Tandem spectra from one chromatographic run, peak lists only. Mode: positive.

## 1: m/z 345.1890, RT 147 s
'109.051','0.410'
'163.073','0.962'
'163.126','0.059'
'174.937','0.046'
'177.086','1.000'

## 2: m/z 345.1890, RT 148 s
'163.073','0.227'
'164.057','0.134'
'177.088','0.298'
'207.101','1.000'
'239.120','0.482'
'269.139','0.311'
'283.155','0.155'

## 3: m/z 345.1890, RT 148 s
'163.074','0.680'
'163.107','0.044'
'177.089','1.000'
'207.100','0.090'
'239.119','0.115'

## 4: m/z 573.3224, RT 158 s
'195.095','0.259'
'207.099','0.421'
'207.146','0.052'
'227.951','0.073'
'283.152','0.740'
'283.973','0.053'
'284.143','0.150'
'313.815','0.053'
'315.179','0.798'
'316.179','0.274'
'477.247','0.128'
'477.266','0.066'
'509.249','0.189'
'534.250','0.084'
'541.298','1.000'
'541.789','0.118'
'542.309','0.398'
'546.592','0.049'

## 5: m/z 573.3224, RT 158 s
'151.069','0.105'
'177.084','0.443'
'177.117','0.041'
'195.096','0.384'
'207.094','0.241'
'227.128','0.128'
'237.823','0.053'
'271.156','0.125'
'283.120','0.201'
'283.149','1.000'
'284.155','0.088'
'315.178','0.069'
'392.981','0.059'
'477.233','0.061'
'509.266','0.061'
'569.907','0.071'

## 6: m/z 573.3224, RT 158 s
'163.079','0.332'
'163.113','0.063'
'165.084','0.272'
'177.086','1.000'
'206.135','0.045'
'207.098','0.663'
'208.101','0.070'
'226.112','0.059'
'253.141','0.095'
'283.146','0.062'
'284.149','0.110'

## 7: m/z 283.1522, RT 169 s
'177.089','1.000'
'178.088','0.126'
'207.101','0.391'
'208.101','0.106'

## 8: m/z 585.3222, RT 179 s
'165.088','0.197'
'195.099','0.053'
'195.145','0.061'
'207.096','0.038'
'271.150','0.318'
'271.202','0.048'
'271.259','0.061'
'271.271','0.035'
'272.165','0.048'
'283.151','0.346'
'283.192','0.062'
'357.117','0.029'
'359.203','0.274'
'429.947','0.058'
'553.302','0.093'
'582.249','0.097'
'582.280','0.033'
'585.324','1.000'

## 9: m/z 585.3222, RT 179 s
'195.099','1.000'
'195.180','0.129'
'207.098','0.863'
'238.107','0.187'
'239.127','0.103'
'241.148','0.074'
'253.135','0.329'
'271.157','0.213'
'283.150','0.535'
'285.170','0.127'
'285.358','0.088'
'315.142','0.066'
'315.159','0.059'
'329.193','0.326'
'359.211','0.041'
'370.122','0.047'
'553.301','0.145'
'554.309','0.126'

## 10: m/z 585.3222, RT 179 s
'165.087','1.000'
'165.125','0.049'
'177.089','0.194'
'193.122','0.088'
'195.094','0.281'
'205.902','0.078'
'207.099','0.462'
'241.142','0.083'

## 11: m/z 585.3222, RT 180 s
'165.086','0.378'
'165.122','0.057'
'172.940','0.066'
'195.107','0.113'
'271.153','0.074'
'283.149','0.224'
'284.150','0.118'
'359.206','0.447'
'359.257','0.085'
'360.201','0.177'
'423.399','0.066'
'447.218','0.107'
'585.325','1.000'

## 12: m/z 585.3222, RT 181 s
'165.081','0.448'
'165.114','0.134'
'166.093','0.273'
'177.089','1.000'
'177.139','0.074'
'195.093','0.322'
'195.150','0.041'
'195.883','0.179'
'207.098','0.581'
'208.102','0.174'
'208.121','0.081'
'226.971','0.040'
'415.113','0.087'
'435.114','0.049'

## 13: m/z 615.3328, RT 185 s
'135.939','0.055'
'196.250','0.048'
'225.109','0.103'
'269.157','0.137'
'269.180','0.038'
'271.128','0.295'
'271.225','0.060'
'283.161','0.168'
'284.149','0.202'
'296.079','0.042'
'478.208','0.075'
'521.274','0.073'
'553.286','0.255'
'583.301','0.160'
'584.305','0.172'
'585.334','0.114'
'611.249','0.192'
'615.333','1.000'

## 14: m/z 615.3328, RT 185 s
'165.092','0.077'
'177.088','1.000'
'207.095','0.372'
'225.114','0.365'
'329.195','0.158'
'329.218','0.070'
'506.383','0.133'
'597.183','0.141'

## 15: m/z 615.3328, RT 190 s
'164.922','0.089'
'171.101','0.051'
'239.122','0.237'
'239.145','0.071'
'269.135','0.352'
'283.151','0.955'
'283.199','0.078'
'301.165','0.287'
'315.176','1.000'
'343.113','0.058'
'349.387','0.115'
'477.211','0.051'
'530.814','0.051'
'551.290','0.089'
'553.310','0.248'
'583.286','0.116'
'611.443','0.057'
'615.331','0.560'

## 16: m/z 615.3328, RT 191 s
'163.077','0.176'
'176.209','0.222'
'177.085','1.000'
'177.129','0.054'
'207.101','0.863'
'207.137','0.064'
'285.746','0.046'
'356.913','0.069'

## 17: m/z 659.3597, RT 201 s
'177.074','0.061'
'177.120','0.084'
'269.133','0.169'
'269.160','0.039'
'281.690','0.068'
'283.151','0.241'
'329.192','0.356'
'329.231','0.071'
'345.185','0.171'
'359.200','0.401'
'553.292','0.101'
'597.322','0.237'
'627.329','0.881'
'629.350','0.456'
'629.436','0.048'
'629.672','0.061'
'655.218','0.079'
'659.354','1.000'

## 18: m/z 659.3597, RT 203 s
'207.754','0.056'
'283.147','0.322'
'285.163','0.324'
'299.179','0.326'
'313.157','0.085'
'345.186','0.240'
'357.354','0.134'
'357.373','0.047'
'359.200','0.207'
'415.204','0.208'
'445.215','0.163'
'551.278','0.393'
'551.388','0.051'
'597.310','0.174'
'601.811','0.086'
'627.315','0.362'
'629.337','0.064'
'659.358','1.000'

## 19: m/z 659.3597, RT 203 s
'177.084','0.373'
'207.066','0.255'
'207.101','0.651'
'207.158','0.050'
'269.120','0.181'
'283.151','1.000'
'284.207','0.055'
'313.171','0.249'
'313.186','0.080'
'315.173','0.144'
'345.188','0.143'
'345.710','0.081'
'360.190','0.130'
'362.653','0.077'
'521.286','0.223'
'597.318','0.091'
'627.162','0.226'
'659.361','0.065'

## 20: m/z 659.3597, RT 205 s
'207.104','0.224'
'283.100','0.082'
'283.151','1.000'
'283.715','0.050'
'290.246','0.050'
'359.202','0.105'
'429.181','0.061'
'481.065','0.060'
'551.269','0.265'
'597.351','0.043'
'659.352','0.144'

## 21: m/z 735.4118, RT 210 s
'177.088','0.608'
'179.099','0.097'
'207.099','0.803'
'253.139','0.158'
'253.158','0.048'
'265.027','1.000'
'265.099','0.266'
'265.131','0.096'
'265.167','0.089'
'265.218','0.067'
'265.235','0.046'
'283.153','0.331'
'284.090','0.056'
'284.150','0.142'
'329.153','0.119'
'329.190','0.149'
'329.217','0.045'
'415.210','0.089'

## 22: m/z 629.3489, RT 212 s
'207.100','0.220'
'283.153','0.349'
'283.193','0.042'
'313.205','0.045'
'314.209','0.043'
'315.179','1.000'
'315.270','0.045'
'629.343','0.179'

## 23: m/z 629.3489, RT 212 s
'177.088','0.239'
'207.096','0.115'
'283.151','1.000'
'284.160','0.056'
'315.172','0.082'
'315.203','0.046'

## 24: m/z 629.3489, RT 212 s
'177.061','0.170'
'177.089','0.755'
'177.121','0.069'
'205.911','0.043'
'207.100','1.000'
'207.141','0.058'
'254.133','0.051'

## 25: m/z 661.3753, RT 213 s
'207.098','0.115'
'208.096','0.046'
'283.150','1.000'
'284.150','0.177'
'315.180','0.177'

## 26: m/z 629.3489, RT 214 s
'282.181','0.068'
'283.077','0.203'
'283.149','1.000'
'314.976','0.045'
'315.176','0.640'
'315.227','0.042'
'315.297','0.043'
'629.357','0.076'

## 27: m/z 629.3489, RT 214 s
'177.088','0.820'
'177.128','0.110'
'207.099','1.000'
'283.152','0.136'
'284.272','0.042'

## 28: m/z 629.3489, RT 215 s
'178.093','0.085'
'281.947','0.075'
'283.124','0.170'
'283.151','0.792'
'283.206','0.062'
'284.073','0.065'
'315.176','1.000'
'625.531','0.085'
'629.350','0.259'

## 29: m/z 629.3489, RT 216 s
'207.101','1.000'
'283.153','0.771'
'284.031','0.152'
'284.131','0.132'
'284.151','0.071'
'301.180','0.042'

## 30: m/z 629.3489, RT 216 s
'177.089','1.000'
'177.118','0.150'
'206.121','0.087'
'207.099','0.998'
'283.147','0.119'
'283.166','0.080'

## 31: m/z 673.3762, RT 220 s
'177.086','0.043'
'207.100','0.320'
'282.891','0.028'
'283.152','0.487'
'284.155','0.146'
'359.203','0.590'
'359.336','0.038'
'360.206','0.131'
'598.311','0.061'
'671.433','0.026'
'673.373','1.000'

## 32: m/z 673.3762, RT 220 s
'177.084','0.057'
'207.097','0.429'
'253.137','0.063'
'283.152','1.000'
'329.188','0.049'
'359.208','0.281'
'673.373','0.054'

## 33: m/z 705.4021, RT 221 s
'177.087','0.791'
'207.100','1.000'
'208.101','0.245'
'253.127','0.049'
'283.152','0.302'
'329.186','0.040'

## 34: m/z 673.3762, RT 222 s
'207.101','0.637'
'208.106','0.109'
'253.139','0.143'
'283.151','1.000'
'283.217','0.050'
'284.152','0.166'
'359.201','0.408'
'533.299','0.041'

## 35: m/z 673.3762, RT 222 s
'177.086','0.780'
'177.113','0.167'
'177.145','0.060'
'178.087','0.115'
'178.792','0.047'
'206.091','0.054'
'207.038','0.118'
'207.099','1.000'
'207.179','0.075'
'209.110','0.114'
'253.138','0.064'
'283.150','0.181'
'329.194','0.081'
'396.025','0.053'

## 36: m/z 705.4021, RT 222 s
'177.091','0.156'
'178.090','0.053'
'207.097','0.083'
'283.147','0.240'
'329.191','0.112'
'359.206','0.557'
'359.443','0.063'
'360.205','0.072'
'667.786','0.061'
'673.374','1.000'
'674.384','0.047'
'675.314','0.047'
'675.383','0.047'
'705.400','0.069'

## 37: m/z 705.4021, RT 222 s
'207.101','0.644'
'283.148','1.000'
'283.199','0.073'
'283.264','0.063'
'283.334','0.048'
'359.203','0.962'
'359.686','0.056'
'673.369','0.282'
'674.363','0.197'

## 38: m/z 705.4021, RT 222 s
'176.057','0.048'
'177.088','0.747'
'207.098','1.000'
'208.101','0.211'
'283.150','0.333'
'284.149','0.066'
'359.205','0.274'

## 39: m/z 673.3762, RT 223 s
'177.087','0.084'
'207.098','0.240'
'283.151','0.218'
'357.300','0.037'
'359.159','0.129'
'359.201','0.670'
'359.435','0.028'
'360.208','0.037'
'670.117','0.028'
'673.373','1.000'

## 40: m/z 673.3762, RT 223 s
'207.098','0.485'
'283.151','1.000'
'359.202','0.331'
'673.369','0.048'

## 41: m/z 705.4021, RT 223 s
'283.150','0.203'
'329.187','0.131'
'359.203','0.185'
'673.374','1.000'
'674.367','0.124'
'705.402','0.185'

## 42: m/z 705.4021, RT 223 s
'151.853','0.042'
'207.097','1.000'
'207.215','0.060'
'282.788','0.056'
'283.151','0.803'
'284.158','0.089'
'329.193','0.042'
'359.203','0.827'
'360.209','0.194'
'360.822','0.056'
'360.972','0.058'
'673.366','0.234'
'674.376','0.124'
'674.421','0.108'

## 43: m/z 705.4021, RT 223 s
'177.086','0.520'
'177.147','0.048'
'178.086','0.139'
'207.100','1.000'
'208.104','0.046'
'209.104','0.181'
'253.124','0.105'
'283.152','0.402'
'284.148','0.138'

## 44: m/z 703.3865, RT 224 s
'177.086','0.133'
'207.100','0.144'
'283.156','0.151'
'283.840','0.029'
'359.205','0.589'
'359.317','0.062'
'360.213','0.085'
'567.279','0.054'
'673.373','0.079'
'698.761','0.035'
'699.151','0.026'
'703.383','1.000'

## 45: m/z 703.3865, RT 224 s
'177.084','0.065'
'207.097','0.215'
'253.110','0.134'
'283.152','1.000'
'329.199','0.053'
'359.202','0.770'

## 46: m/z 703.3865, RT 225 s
'177.088','0.458'
'178.080','0.068'
'207.098','1.000'
'283.151','0.107'
'329.180','0.059'

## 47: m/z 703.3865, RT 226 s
'207.105','0.207'
'221.116','0.063'
'253.145','0.118'
'281.907','0.048'
'283.151','0.487'
'284.156','0.155'
'359.204','1.000'
'674.348','0.049'
'699.126','0.099'
'699.325','0.095'

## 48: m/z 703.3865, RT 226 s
'176.160','0.046'
'177.086','0.549'
'207.098','1.000'
'253.136','0.068'
'282.071','0.054'
'283.152','0.130'
'283.176','0.068'

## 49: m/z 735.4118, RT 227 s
'283.147','0.208'
'357.406','0.084'
'359.206','0.188'
'361.194','0.062'
'673.381','0.299'
'698.636','0.062'
'703.386','1.000'
'703.864','0.054'
'704.396','0.112'
'704.431','0.141'

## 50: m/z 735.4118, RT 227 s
'207.105','0.187'
'283.150','0.898'
'283.269','0.061'
'284.151','0.432'
'284.181','0.102'
'359.207','1.000'
'359.805','0.069'
'703.383','0.146'
'704.414','0.134'

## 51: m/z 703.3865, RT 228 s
'191.893','0.048'
'240.201','0.034'
'283.147','0.231'
'283.792','0.046'
'284.939','0.080'
'359.204','0.734'
'360.195','0.252'
'389.212','0.148'
'623.421','0.091'
'673.401','0.044'
'698.689','0.035'
'703.383','1.000'

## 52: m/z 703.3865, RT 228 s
'177.084','0.050'
'207.099','0.146'
'283.150','1.000'
'283.271','0.065'
'283.768','0.049'
'359.191','0.190'
'492.528','0.042'

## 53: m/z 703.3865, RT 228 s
'177.087','0.844'
'177.120','0.109'
'207.075','0.063'
'207.096','1.000'
'208.098','0.227'
'253.152','0.047'
'283.167','0.177'

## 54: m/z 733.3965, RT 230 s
'207.102','0.114'
'278.993','0.031'
'283.148','0.577'
'283.915','0.074'
'359.197','0.665'
'360.209','0.070'
'524.332','0.036'
'551.151','0.036'
'718.382','0.161'
'718.416','0.101'
'733.393','1.000'

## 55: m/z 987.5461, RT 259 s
'175.941','0.041'
'177.087','0.144'
'207.099','1.000'
'207.137','0.117'
'253.136','0.667'
'253.169','0.117'
'283.148','1.000'
'283.274','0.120'
'284.151','0.773'
'359.199','0.291'
'507.035','0.084'
'593.991','0.055'
'597.291','0.108'
'597.332','0.380'
'598.171','0.107'
'598.316','0.255'
'618.476','0.077'
'671.082','0.094'

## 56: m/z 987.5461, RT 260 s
'178.987','0.063'
'207.100','0.163'
'283.152','0.332'
'359.204','1.000'
'377.022','0.046'
'415.276','0.051'
'532.049','0.080'
'597.321','0.716'
'598.323','0.723'
'599.056','0.069'
'599.162','0.056'
'673.357','0.182'
'673.574','0.091'
'673.609','0.121'
'674.376','0.554'
'686.283','0.074'
'882.474','0.275'
'882.503','0.120'

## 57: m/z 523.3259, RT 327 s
'114.992','0.052'
'118.019','0.062'
'338.417','0.072'
'378.334','0.052'
'507.286','0.082'
'520.569','0.086'
'523.331','1.000'

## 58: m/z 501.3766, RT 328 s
'239.126','0.393'
'283.148','0.172'
'284.303','0.044'
'391.158','0.078'
'393.220','0.125'
'393.297','0.802'
'469.350','1.000'
'469.445','0.044'
'470.032','0.053'
'470.341','0.115'
'472.754','0.050'

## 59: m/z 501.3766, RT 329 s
'163.072','1.000'
'163.171','0.066'
'164.076','0.401'
'177.086','0.185'
'177.102','0.088'
'207.099','0.220'
'239.124','0.343'
'239.252','0.102'
'241.067','0.066'
'241.108','0.048'
'353.137','0.079'
'353.156','0.045'
'363.290','0.207'
'393.297','0.969'
'437.119','0.068'
'440.359','0.102'
'469.350','0.194'
'501.370','0.421'

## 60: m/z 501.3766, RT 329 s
'122.047','0.188'
'163.073','1.000'
'165.089','0.101'
'177.087','0.368'
'177.112','0.048'
'178.090','0.161'
'195.069','0.073'
'209.081','0.109'

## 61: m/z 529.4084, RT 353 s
'163.073','0.364'
'207.102','0.129'
'239.125','0.241'
'239.221','0.047'
'283.155','0.173'
'315.153','0.199'
'315.175','0.319'
'391.317','0.085'
'421.327','0.452'
'421.511','0.045'
'421.760','0.159'
'422.476','0.050'
'497.380','1.000'
'497.715','0.105'
'497.979','0.053'
'498.069','0.042'
'498.379','0.078'
'529.410','0.343'

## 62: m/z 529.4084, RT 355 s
'161.118','0.079'
'230.180','0.096'
'240.131','0.193'
'315.181','0.204'
'421.324','0.535'
'421.375','0.073'
'422.321','0.091'
'467.366','0.062'
'494.174','0.085'
'497.281','0.048'
'497.385','0.783'
'498.103','0.074'
'498.270','0.076'
'498.382','0.108'
'529.404','1.000'

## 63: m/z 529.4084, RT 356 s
'163.072','1.000'
'163.106','0.112'
'179.210','0.057'
'375.780','0.063'
'526.230','0.050'
'529.406','0.412'

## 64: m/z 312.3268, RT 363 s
'257.171','0.044'
'257.193','0.022'
'312.326','1.000'

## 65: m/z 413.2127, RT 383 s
'173.169','0.020'
'336.692','0.101'
'341.748','0.013'
'413.211','1.000'

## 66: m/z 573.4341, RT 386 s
'177.086','0.456'
'207.099','0.471'
'207.135','0.042'
'253.143','0.153'
'283.151','1.000'
'284.149','0.078'
'329.190','0.247'
'463.981','0.054'
'465.349','0.286'
'466.354','0.048'
'539.337','0.041'

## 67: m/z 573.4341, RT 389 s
'177.082','0.366'
'206.161','0.206'
'207.100','0.727'
'208.101','0.146'
'253.144','0.564'
'254.099','0.265'
'272.119','0.085'
'283.153','1.000'
'283.817','0.075'
'329.198','0.356'
'361.027','0.080'
'380.849','0.072'
'389.307','0.144'
'465.353','0.581'
'483.825','0.093'
'497.397','0.259'
'511.398','0.246'
'541.424','0.080'

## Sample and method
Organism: Salinispora fenicalii
Mass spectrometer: 6520 Quadrupole Time-of-Flight LC/MS
Medium: A1 medium
Setting: isolation site: Palau
Strain: CNR_942
Time: day 7
Extract: ethyl acetate
Project: Salinispora chemotyping project
Tags: salinispora
